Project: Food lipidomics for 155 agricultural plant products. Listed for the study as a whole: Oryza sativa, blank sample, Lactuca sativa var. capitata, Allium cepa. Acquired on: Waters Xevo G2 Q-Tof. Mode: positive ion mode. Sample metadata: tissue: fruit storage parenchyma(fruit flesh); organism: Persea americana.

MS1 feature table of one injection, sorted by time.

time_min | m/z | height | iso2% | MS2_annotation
6.31 | 832.696 | 2.9e4 | 28 | Sitoindoside I, C51H90O7 [M+NH4]+
6.31 | 837.652 | 5.8e3 | - |
6.37 | 902.738 | 8.5e3 | - |
6.37 | 836.729 | 4.9e3 | - |
6.38 | 720.610 | 6.0e3 | - |
6.40 | 830.659 | 8.0e3 | - |
6.42 | 858.711 | 3.7e4 | - | C53H96NO7+
6.42 | 908.785 | 1.8e4 | - | C55H106NO8+
6.45 | 862.743 | 2.5e4 | 18 |
6.45 | 852.722 | 7.0e3 | - |
6.48 | 682.594 | 1.6e4 | 13 |
6.48 | 928.755 | 7.7e3 | 31 |
6.51 | 889.763 | 1.3e4 | - |
6.54 | 934.801 | 1.1e4 | 20 | C57H108NO8+
6.54 | 668.615 | 8.6e3 | - |
6.54 | 838.744 | 6.5e3 | - |
6.54 | 886.740 | 4.8e3 | - |
6.58 | 878.739 | 4.0e4 | 19 |
6.61 | 864.759 | 3.6e4 | - |
6.65 | 904.756 | 3.4e4 | - |
6.67 | 836.727 | 6.0e3 | - |
6.69 | 694.631 | 5.3e3 | - |
6.69 | 834.708 | 4.5e3 | - |
6.74 | 834.714 | 5.3e3 | - |
6.76 | 930.771 | 1.4e4 | - |
6.76 | 910.801 | 1.2e4 | - |
6.76 | 722.624 | 7.2e3 | 17 |
6.79 | 890.776 | 4.8e4 | - | C55H104NO7+
6.79 | 860.731 | 1.2e4 | - |
6.79 | 854.737 | 5.1e3 | - |
6.82 | 572.539 | 3.8e4 | - |
6.82 | 936.818 | 1.7e4 | - | C57H110NO8+
6.82 | 914.774 | 8.8e3 | - |
6.85 | 880.755 | 3.8e4 | 16 |
6.89 | 921.768 | 4.2e3 | - |
6.92 | 886.742 | 7.8e3 | - |
6.95 | 866.776 | 3.0e4 | 17 |
6.95 | 911.727 | 5.4e3 | - |
6.95 | 912.744 | 5.2e3 | - |
6.98 | 906.773 | 6.1e4 | - | C55H104NO8+
6.98 | 948.805 | 4.3e3 | - |
7.02 | 892.792 | 6.8e4 | 18 | C55H106NO7+
7.02 | 897.749 | 4.9e3 | - |
7.05 | 932.790 | 3.0e4 | - |
7.05 | 923.765 | 6.5e3 | - |
7.05 | 762.658 | 5.5e3 | - |
7.11 | 862.747 | 3.1e4 | - |
7.11 | 916.792 | 2.3e4 | - | C57H106NO7+
7.11 | 949.782 | 4.7e3 | - |
7.15 | 882.772 | 1.3e4 | - |
7.18 | 918.807 | 3.9e4 | - | C57H108NO7+
7.21 | 908.788 | 5.8e4 | 18 | C55H106NO8+
7.21 | 888.761 | 3.1e4 | - | C53H103NNaO7+
7.21 | 913.741 | 5.9e3 | - |
7.24 | 914.771 | 1.5e4 | - |
7.28 | 934.806 | 3.8e4 | 20 |
7.31 | 768.662 | 2.1e4 | - |
7.31 | 859.532 | 6.0e3 | - |
7.34 | 600.570 | 1.2e4 | - |
7.41 | 764.674 | 1.6e4 | - |
7.43 | 895.736 | 4.2e3 | - |
7.48 | 864.760 | 2.9e4 | - | C53H102NO7+
7.48 | 790.690 | 1.8e4 | 14 | TG 46:3, C49H88O6 [M+NH4]+
7.48 | 724.679 | 1.1e4 | - | DG 42:1, C45H86O5 [M+NH4]+
7.51 | 890.777 | 5.9e4 | - | C55H104NO7+
7.51 | 931.806 | 7.0e3 | - |
7.51 | 895.812 | 4.7e3 | - |
7.53 | 916.794 | 2.7e4 | - | C57H106NO7+
7.56 | 920.821 | 1.0e4 | 14 |
7.56 | 828.704 | 8.2e3 | - |
7.59 | 816.706 | 2.6e4 | 17 | TG 48:4, C51H90O6 [M+NH4]+
7.64 | 854.722 | 7.5e3 | - |
7.68 | 842.722 | 2.9e5 | 19 | TG 50:5, C53H92O6 [M+NH4]+
7.68 | 883.749 | 1.9e4 | - | C55H99N2O6+
7.68 | 847.677 | 1.2e4 | - |
7.68 | 856.736 | 5.7e3 | - |
7.71 | 804.706 | 1.0e4 | - |
7.74 | 766.689 | 1.5e4 | - | TG 44:1, C47H88O6 [M+NH4]+
7.77 | 868.738 | 2.4e5 | 20 | TG 52:6, C55H94O6 [M+NH4]+
7.77 | 792.707 | 3.9e4 | 14 |
7.77 | 918.809 | 2.2e4 | - | C57H108NO7+
7.77 | 909.763 | 1.4e4 | - | C57H101N2O6+
7.81 | 830.722 | 4.1e4 | 27 | TG 49:4, C52H92O6 [M+NH4]+
7.85 | 818.721 | 9.2e5 | 17 |
7.85 | 859.748 | 4.8e4 | 26 |
7.88 | 894.753 | 8.6e4 | 20 |
7.91 | 856.738 | 1.4e4 | - |
7.91 | 849.691 | 7.4e3 | - |
7.95 | 844.736 | 2.6e6 | 17 | TG 50:4, C53H94O6 [M+NH4]+
7.95 | 845.095 | 9.5e4 | - |
7.95 | 885.764 | 8.8e4 | 26 | C55H101N2O6+
7.95 | 846.078 | 5.3e4 | - |
7.95 | 880.715 | 3.1e4 | - |
7.95 | 882.735 | 8.5e3 | - |
7.95 | 914.781 | 4.5e3 | - |
8.06 | 870.752 | 2.0e6 | 17 | TG 52:5, C55H96O6 [M+NH4]+
8.06 | 911.778 | 7.1e4 | 28 | C57H103N2O6+
8.06 | 871.664 | 1.8e4 | - |
8.06 | 884.770 | 5.1e3 | - |
8.09 | 806.720 | 1.8e4 | - |
8.09 | 876.714 | 5.1e3 | - |
8.12 | 832.736 | 5.6e4 | 21 |
8.12 | 794.721 | 4.0e4 | - |
8.12 | 937.799 | 1.9e4 | - |
8.12 | 900.785 | 6.6e3 | - |
8.16 | 896.768 | 5.3e5 | 20 | TG 54:6, C57H98O6 [M+NH4]+
8.16 | 861.763 | 7.9e4 | - | C53H101N2O6+
8.16 | 858.752 | 3.6e4 | 20 |
8.16 | 864.779 | 4.3e3 | - |
8.19 | 820.736 | 2.4e6 | 16 | TG 48:2, C51H94O6 [M+NH4]+
8.19 | 944.826 | 5.6e3 | 29 |
8.27 | 846.752 | 4.9e6 | 21 | TG 50:3, C53H96O6 [M+NH4]+
8.27 | 847.110 | 2.6e5 | - |
8.27 | 848.097 | 1.6e5 | - |
8.27 | 887.778 | 1.1e5 | 21 | C55H103N2O6+
8.27 | 846.529 | 1.3e4 | - |
8.30 | 848.644 | 5.6e3 | - |
8.37 | 872.766 | 4.5e6 | 19 |
8.37 | 873.131 | 2.2e5 | - |
8.37 | 913.793 | 1.0e5 | 22 |
8.37 | 875.102 | 6.6e4 | - |
8.37 | 874.625 | 2.1e4 | - |
8.37 | 873.862 | 2.0e4 | - |
8.37 | 877.767 | 7.9e3 | - |
8.41 | 872.543 | 8.9e3 | - |
8.44 | 898.781 | 2.4e6 | 18 | TG 54:5, C57H100O6 [M+NH4]+
8.48 | 860.766 | 1.1e5 | 19 | TG 51:3, C54H98O6 [M+NH4]+
8.48 | 939.808 | 6.5e4 | 25 |
8.48 | 834.750 | 4.2e4 | 23 |
8.48 | 796.731 | 9.0e3 | - |
8.52 | 863.777 | 6.1e4 | - |
8.52 | 886.781 | 3.1e4 | - |
8.52 | 946.837 | 9.5e3 | - |
8.55 | 822.751 | 1.9e6 | 16 | TG 48:1, C51H96O6 [M+NH4]+
8.58 | 848.766 | 5.0e6 | 20 | TG 50:2, C53H98O6 [M+NH4]+
8.58 | 849.126 | 2.6e5 | - |
8.58 | 850.113 | 1.7e5 | - |
8.58 | 889.792 | 9.5e4 | 19 | C55H105N2O6+
8.58 | 851.082 | 6.0e4 | - |
8.58 | 848.561 | 1.4e4 | - |
8.58 | 848.510 | 8.0e3 | - |
8.65 | 874.402 | 5.0e3 | - |
8.65 | 575.503 | 4.3e3 | - |
8.69 | 874.782 | 5.0e6 | 21 | TG 52:3, C55H100O6 [M+NH4]+
8.69 | 875.149 | 2.7e5 | - |
8.69 | 915.807 | 9.2e4 | 21 | C57H107N2O6+
8.69 | 877.120 | 8.6e4 | - |
8.69 | 875.662 | 7.6e4 | - |
8.69 | 879.789 | 1.0e4 | - |
8.73 | 875.878 | 2.1e4 | - |
8.80 | 900.798 | 3.8e6 | 19 |
8.80 | 901.171 | 1.7e5 | - |
8.80 | 941.825 | 8.9e4 | 22 |
8.80 | 836.768 | 1.3e4 | 17 |
8.83 | 914.814 | 4.7e3 | - |
8.87 | 862.783 | 1.6e5 | 20 | C54H104NO6+
8.90 | 888.799 | 1.5e5 | 21 | TG 53:3, C56H102O6 [M+NH4]+
8.90 | 926.815 | 4.4e4 | 28 | TG 56:5, C59H104O6 [M+NH4]+
8.94 | 824.766 | 2.2e5 | - |
8.97 | 850.784 | 4.0e6 | 18 |
8.97 | 891.810 | 8.6e4 | 22 |
8.97 | 850.574 | 8.6e3 | - |
9.01 | 877.120 | 1.3e4 | - |
9.01 | 577.519 | 6.7e3 | - |
9.04 | 876.800 | 4.8e6 | 20 | TG 52:2, C55H102O6 [M+NH4]+
9.04 | 877.167 | 2.4e5 | - |
9.04 | 917.825 | 8.2e4 | 22 | C57H109N2O6+
9.04 | 879.139 | 8.0e4 | - |
9.04 | 877.682 | 7.2e4 | - |
9.04 | 878.391 | 2.5e4 | - |
9.11 | 902.704 | 4.1e4 | - |
9.11 | 603.536 | 4.3e3 | - |
9.15 | 902.815 | 3.7e6 | 19 | TG 54:3, C57H104O6 [M+NH4]+
9.15 | 903.189 | 1.6e5 | 36 |
9.15 | 943.841 | 8.3e4 | 26 | C59H111N2O6+
9.15 | 903.701 | 4.5e4 | - |
9.15 | 906.165 | 1.1e4 | - |
9.15 | 903.468 | 9.8e3 | - |
9.15 | 905.417 | 7.2e3 | - |
9.22 | 692.633 | 1.4e4 | - |
9.22 | 874.784 | 7.0e3 | - |
9.25 | 928.830 | 1.5e5 | 23 | TG 56:4, C59H106O6 [M+NH4]+
9.25 | 864.799 | 2.2e4 | 16 | TG 51:1, C54H102O6 [M+NH4]+
9.25 | 969.863 | 6.8e3 | 43 |
9.32 | 890.815 | 4.0e4 | 22 | TG 53:2, C56H104O6 [M+NH4]+
9.37 | 916.829 | 5.3e3 | - |
9.40 | 680.631 | 1.3e4 | - |
9.42 | 1002.900 | 4.9e3 | 37 |
9.43 | 706.647 | 1.9e4 | 13 |
9.45 | 852.797 | 1.2e4 | 18 |
9.47 | 883.770 | 9.8e3 | - |
9.50 | 878.813 | 6.1e5 | 19 | TG 52:1, C55H104O6 [M+NH4]+
9.50 | 919.840 | 2.8e4 | - | C57H111N2O6+
9.54 | 878.714 | 6.4e3 | - |
9.57 | 904.829 | 8.6e5 | 19 | TG 54:2, C57H106O6 [M+NH4]+
9.57 | 694.647 | 8.9e4 | 13 | C47H84NO2+
9.57 | 945.856 | 3.4e4 | 30 | C59H113N2O6+
9.57 | 397.381 | 1.8e4 | 6 |
9.61 | 930.844 | 2.1e5 | 22 |
9.61 | 971.874 | 9.5e3 | - |
9.61 | 909.783 | 6.7e3 | - |
9.71 | 935.802 | 5.4e3 | 25 |
9.83 | 918.844 | 8.0e3 | - |
9.85 | 919.848 | 5.3e3 | - |
9.85 | 956.860 | 7.5e3 | - |
9.87 | 957.861 | 5.0e3 | - |
9.95 | 1100.973 | 5.2e3 | - |
9.96 | 708.664 | 4.2e3 | - |
9.98 | 944.861 | 9.7e3 | 22 |
10.02 | 906.845 | 6.4e4 | 21 | TG 54:1, C57H108O6 [M+NH4]+
10.02 | 947.872 | 6.4e3 | - |
10.06 | 932.860 | 1.1e5 | 21 | TG 56:2, C59H110O6 [M+NH4]+
10.08 | 696.663 | 2.1e4 | 13 | C47H86NO2+
10.08 | 973.887 | 7.5e3 | - |
10.08 | 937.816 | 4.3e3 | - |
10.10 | 397.382 | 9.8e3 | - |
10.22 | 958.875 | 3.3e4 | 25 | TG 58:3, C61H112O6 [M+NH4]+
10.30 | 1103.991 | 5.8e3 | - |
10.30 | 920.861 | 4.4e3 | - |
10.32 | 1102.989 | 7.5e3 | - |
10.32 | 985.890 | 5.1e3 | - |
10.35 | 984.890 | 8.1e3 | 21 |
10.36 | 946.875 | 1.4e4 | 18 | TG 57:2, C60H112O6 [M+NH4]+
10.37 | 1129.006 | 1.1e4 | 29 |
10.46 | 972.891 | 1.5e4 | 29 | C62H118NO6+
10.52 | 934.876 | 1.7e4 | 22 | C59H116NO6+
10.57 | 1001.919 | 4.4e3 | - |
10.59 | 960.892 | 4.4e4 | 26 | TG 58:2, C61H114O6 [M+NH4]+
10.59 | 1002.926 | 5.0e3 | 20 |
10.62 | 965.847 | 4.2e3 | - |
10.70 | 986.906 | 2.8e4 | 24 | TG 60:3, C63H116O6 [M+NH4]+
10.70 | 1131.019 | 6.5e3 | 30 |
10.79 | 948.891 | 9.0e3 | 24 |
10.84 | 974.906 | 1.8e4 | 25 | TG 59:2, C62H116O6 [M+NH4]+
10.96 | 1000.921 | 1.3e4 | 28 | C64H122NO6+
10.98 | 1127.054 | 9.5e3 | 37 |
11.03 | 962.907 | 1.7e4 | 29 | TG 58:1, C61H116O6 [M+NH4]+
11.09 | 988.921 | 3.5e4 | 25 | TG 60:2, C63H118O6 [M+NH4]+
11.14 | 1030.958 | 4.2e3 | - |
11.24 | 1014.939 | 1.2e4 | 28 | TG 62:3, C65H120O6 [M+NH4]+
11.32 | 976.926 | 7.3e3 | 26 |
11.38 | 1002.940 | 1.3e4 | 25 | TG 61:2, C64H120O6 [M+NH4]+
11.63 | 990.942 | 7.1e3 | - |
11.69 | 1016.957 | 1.2e4 | 31 | TG 62:2, C65H122O6 [M+NH4]+
11.73 | 1196.127 | 5.8e3 | - |
11.76 | 1195.124 | 5.9e3 | - |
12.03 | 419.314 | 7.0e3 | - |
12.05 | 1030.968 | 4.3e3 | - |
12.24 | 391.283 | 6.6e3 | - |
13.31 | 146.980 | 4.3e3 | - |
13.35 | 144.982 | 9.2e3 | - |
